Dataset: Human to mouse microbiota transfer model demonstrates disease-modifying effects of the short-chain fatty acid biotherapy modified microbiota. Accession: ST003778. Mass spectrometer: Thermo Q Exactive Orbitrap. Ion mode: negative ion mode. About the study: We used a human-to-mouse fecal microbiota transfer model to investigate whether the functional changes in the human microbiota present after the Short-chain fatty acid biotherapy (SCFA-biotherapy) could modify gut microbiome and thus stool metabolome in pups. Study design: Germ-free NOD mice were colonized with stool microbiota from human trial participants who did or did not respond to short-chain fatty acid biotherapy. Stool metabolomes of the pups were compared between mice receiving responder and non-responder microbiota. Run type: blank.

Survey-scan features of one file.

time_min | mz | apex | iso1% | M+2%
0.51 | 99.020 | 6.3e4 | - | -
0.51 | 261.137 | 5.2e4 | - | -
0.52 | 417.974 | 7.9e4 | - | -
0.52 | 628.769 | 7.4e4 | - | -
0.52 | 180.958 | 5.5e4 | - | -
0.54 | 110.024 | 7.6e4 | - | -
0.54 | 440.886 | 7.5e4 | - | -
0.54 | 246.942 | 6.3e4 | - | -
0.55 | 221.082 | 9.8e4 | - | -
0.55 | 137.035 | 7.1e4 | - | -
0.55 | 292.192 | 5.7e4 | - | -
0.57 | 367.881 | 1.2e5 | - | -
0.57 | 142.917 | 8.8e4 | - | -
0.57 | 89.024 | 8.1e4 | - | -
0.57 | 606.781 | 5.5e4 | - | -
0.58 | 129.092 | 5.8e4 | - | -
0.58 | 458.826 | 5.2e4 | - | -
0.58 | 88.040 | 4.8e4 | - | -
0.58 | 142.051 | 3.8e4 | - | -
0.60 | 237.112 | 6.2e4 | - | -
0.60 | 248.973 | 5.8e4 | - | -
0.61 | 329.883 | 7.0e4 | - | -
0.61 | 91.030 | 5.9e4 | - | -
0.63 | 200.941 | 9.1e4 | - | -
0.63 | 114.056 | 6.7e4 | - | -
0.63 | 451.360 | 6.6e4 | - | -
0.63 | 164.035 | 5.9e4 | - | -
0.66 | 128.035 | 4.8e4 | - | -
0.68 | 238.912 | 6.9e4 | - | -
0.68 | 309.172 | 6.9e4 | - | -
0.68 | 124.001 | 5.0e4 | - | -
0.69 | 535.288 | 9.0e4 | - | -
0.69 | 222.924 | 5.6e4 | - | -
0.71 | 291.895 | 1.2e5 | - | -
0.71 | 107.036 | 8.2e4 | - | -
0.71 | 136.051 | 5.9e4 | - | -
0.71 | 306.897 | 5.7e4 | - | -
0.71 | 143.035 | 5.6e4 | - | -
0.71 | 410.824 | 4.9e4 | - | -
0.72 | 290.029 | 7.1e4 | - | -
0.72 | 355.872 | 6.5e4 | - | -
0.72 | 151.040 | 6.4e4 | - | -
0.72 | 111.056 | 6.1e4 | - | -
0.72 | 395.854 | 4.3e4 | - | -
0.75 | 117.019 | 5.7e4 | - | -
0.75 | 164.035 | 5.5e4 | - | -
0.77 | 248.973 | 8.0e4 | - | -
0.77 | 715.471 | 7.3e4 | - | -
0.77 | 85.999 | 4.5e4 | - | -
0.80 | 95.985 | 6.2e4 | - | -
0.80 | 297.243 | 5.9e4 | - | -
0.80 | 121.041 | 5.4e4 | - | -
0.82 | 242.220 | 8.0e4 | - | -
0.83 | 532.257 | 6.8e4 | - | -
0.83 | 138.987 | 6.7e4 | - | -
0.85 | 152.071 | 6.1e4 | - | -
0.85 | 164.895 | 5.3e4 | - | -
0.85 | 165.055 | 4.8e4 | - | -
0.86 | 286.890 | 6.8e4 | - | -
0.86 | 309.172 | 6.8e4 | - | -
0.86 | 91.022 | 5.5e4 | - | -
0.86 | 137.024 | 5.1e4 | - | -
0.88 | 182.923 | 6.4e4 | - | -
0.89 | 238.127 | 8.1e4 | - | -
0.89 | 163.062 | 5.7e4 | - | -
0.89 | 516.790 | 5.3e4 | - | -
0.89 | 186.113 | 4.8e4 | - | -
0.91 | 490.304 | 6.9e4 | - | -
0.91 | 534.255 | 5.6e4 | - | -
0.91 | 435.846 | 5.5e4 | - | -
0.91 | 125.024 | 5.0e4 | - | -
0.92 | 107.036 | 1.7e5 | - | -
0.92 | 91.030 | 6.4e4 | - | -
0.94 | 417.974 | 6.4e4 | - | -
0.97 | 246.930 | 6.8e4 | - | -
0.99 | 344.876 | 7.4e4 | - | -
0.99 | 115.040 | 7.1e4 | - | -
1.00 | 180.958 | 5.2e4 | - | -
1.02 | 166.061 | 6.1e4 | - | -
1.02 | 102.056 | 5.4e4 | - | -
1.02 | 110.024 | 4.8e4 | - | -
1.03 | 185.963 | 6.2e4 | - | -
1.03 | 140.965 | 5.1e4 | - | -
1.05 | 161.045 | 6.6e4 | - | -
1.05 | 164.035 | 5.4e4 | - | -
1.06 | 142.051 | 5.7e4 | - | -
1.06 | 451.360 | 5.7e4 | - | -
1.08 | 355.872 | 8.4e4 | - | -
1.08 | 100.988 | 3.4e4 | - | -
1.09 | 344.853 | 6.6e4 | - | -
1.09 | 225.172 | 6.4e4 | - | -
1.09 | 269.045 | 5.3e4 | - | -
1.11 | 628.769 | 9.8e4 | - | -
1.11 | 606.780 | 6.0e4 | - | -
1.11 | 257.239 | 5.8e4 | - | -
1.14 | 168.050 | 9.3e4 | - | -
1.14 | 128.035 | 7.1e4 | - | -
1.16 | 123.056 | 8.4e4 | - | -
1.16 | 136.051 | 7.5e4 | - | -
1.16 | 101.989 | 3.6e4 | - | -
1.17 | 490.304 | 7.7e4 | - | -
1.17 | 292.191 | 7.1e4 | - | -
1.17 | 165.019 | 6.1e4 | - | -
1.17 | 98.024 | 4.7e4 | - | -
1.19 | 140.919 | 8.0e4 | - | -
1.19 | 417.974 | 6.3e4 | - | -
1.19 | 129.055 | 5.7e4 | - | -
1.19 | 117.019 | 4.6e4 | - | -
1.20 | 163.062 | 8.8e4 | - | -
1.20 | 157.051 | 8.1e4 | - | -
1.20 | 166.061 | 7.4e4 | - | -
1.20 | 111.056 | 6.8e4 | - | -
1.20 | 237.112 | 6.7e4 | - | -
1.20 | 326.851 | 6.6e4 | - | -
1.22 | 182.923 | 6.6e4 | - | -
1.22 | 269.212 | 5.5e4 | - | -
1.23 | 171.066 | 8.5e4 | - | -
1.25 | 606.780 | 6.1e4 | - | -
1.25 | 121.040 | 5.8e4 | - | -
1.25 | 156.894 | 5.4e4 | - | -
1.28 | 92.066 | 4.7e4 | - | -
1.29 | 291.895 | 1.1e5 | - | -
1.29 | 297.243 | 6.8e4 | - | -
1.29 | 143.035 | 6.5e4 | - | -
1.29 | 102.056 | 5.6e4 | - | -
1.29 | 110.024 | 4.9e4 | - | -
1.31 | 377.982 | 1.1e5 | - | -
1.31 | 137.035 | 8.9e4 | - | -
1.31 | 679.500 | 8.4e4 | - | -
1.31 | 225.150 | 4.8e4 | - | -
1.33 | 237.111 | 5.8e4 | - | -
1.33 | 124.001 | 4.8e4 | - | -
1.34 | 292.192 | 8.0e4 | - | -
1.36 | 344.877 | 8.7e4 | - | -
1.36 | 440.885 | 7.0e4 | - | -
1.37 | 269.045 | 8.2e4 | - | -
1.39 | 248.973 | 8.0e4 | - | -
1.39 | 532.256 | 5.9e4 | - | -
1.39 | 170.082 | 5.4e4 | - | -
1.39 | 95.985 | 5.2e4 | - | -
1.40 | 87.045 | 8.1e4 | - | -
1.40 | 562.796 | 6.9e4 | - | -
1.40 | 419.873 | 6.5e4 | - | -
1.40 | 138.987 | 5.5e4 | - | -
1.40 | 178.903 | 5.0e4 | - | -
1.40 | 100.988 | 3.9e4 | - | -
1.42 | 145.983 | 7.8e4 | - | -
1.42 | 225.172 | 5.5e4 | - | -
1.43 | 417.974 | 6.6e4 | - | -
1.43 | 309.172 | 6.0e4 | - | -
1.43 | 85.999 | 4.7e4 | - | -
1.46 | 132.056 | 1.2e5 | - | -
1.46 | 101.989 | 4.1e4 | - | -
1.48 | 161.045 | 6.1e4 | - | -
1.50 | 142.917 | 7.3e4 | - | -
1.50 | 532.257 | 7.0e4 | - | -
1.50 | 113.035 | 3.9e4 | - | -
1.51 | 440.886 | 7.1e4 | - | -
1.51 | 451.360 | 6.3e4 | - | -
1.51 | 306.897 | 5.4e4 | - | -
1.53 | 824.726 | 6.5e4 | - | -
1.53 | 165.019 | 4.5e4 | - | -
1.54 | 95.985 | 6.8e4 | - | -
1.54 | 257.238 | 5.1e4 | - | -
1.56 | 381.202 | 8.3e4 | - | -
1.56 | 250.144 | 8.2e4 | - | -
1.57 | 246.929 | 5.3e4 | - | -
1.57 | 168.050 | 5.2e4 | - | -
1.59 | 185.963 | 4.2e4 | - | -
1.60 | 134.865 | 7.8e4 | - | -
1.60 | 290.029 | 7.7e4 | - | -
1.62 | 214.832 | 8.1e4 | - | -
1.62 | 154.051 | 5.3e4 | - | -
1.63 | 242.220 | 5.9e4 | - | -
1.65 | 250.036 | 9.2e4 | - | -
1.67 | 269.248 | 1.1e5 | - | -
1.67 | 129.055 | 4.9e4 | - | -
1.68 | 91.022 | 7.9e4 | - | -
1.68 | 128.035 | 7.4e4 | - | -
1.68 | 88.040 | 4.9e4 | - | -
1.70 | 188.930 | 7.7e4 | - | -
1.71 | 326.851 | 7.4e4 | - | -
1.71 | 92.066 | 5.6e4 | - | -
1.73 | 123.056 | 1.4e5 | - | -
1.73 | 200.942 | 7.2e4 | - | -
1.73 | 99.020 | 5.7e4 | - | -
1.76 | 121.052 | 1.3e5 | - | -
1.76 | 120.056 | 1.2e5 | - | -
1.76 | 157.051 | 1.0e5 | - | -
1.76 | 238.127 | 8.5e4 | - | -
1.77 | 355.872 | 8.6e4 | - | -
1.77 | 367.881 | 8.4e4 | - | -
1.77 | 419.873 | 6.2e4 | - | -
1.79 | 110.024 | 6.2e4 | - | -
1.81 | 182.923 | 7.0e4 | - | -
1.81 | 432.814 | 5.6e4 | - | -
1.82 | 98.025 | 5.1e4 | - | -
1.85 | 102.056 | 6.9e4 | - | -
1.85 | 212.075 | 5.0e4 | - | -
1.85 | 88.040 | 4.6e4 | - | -
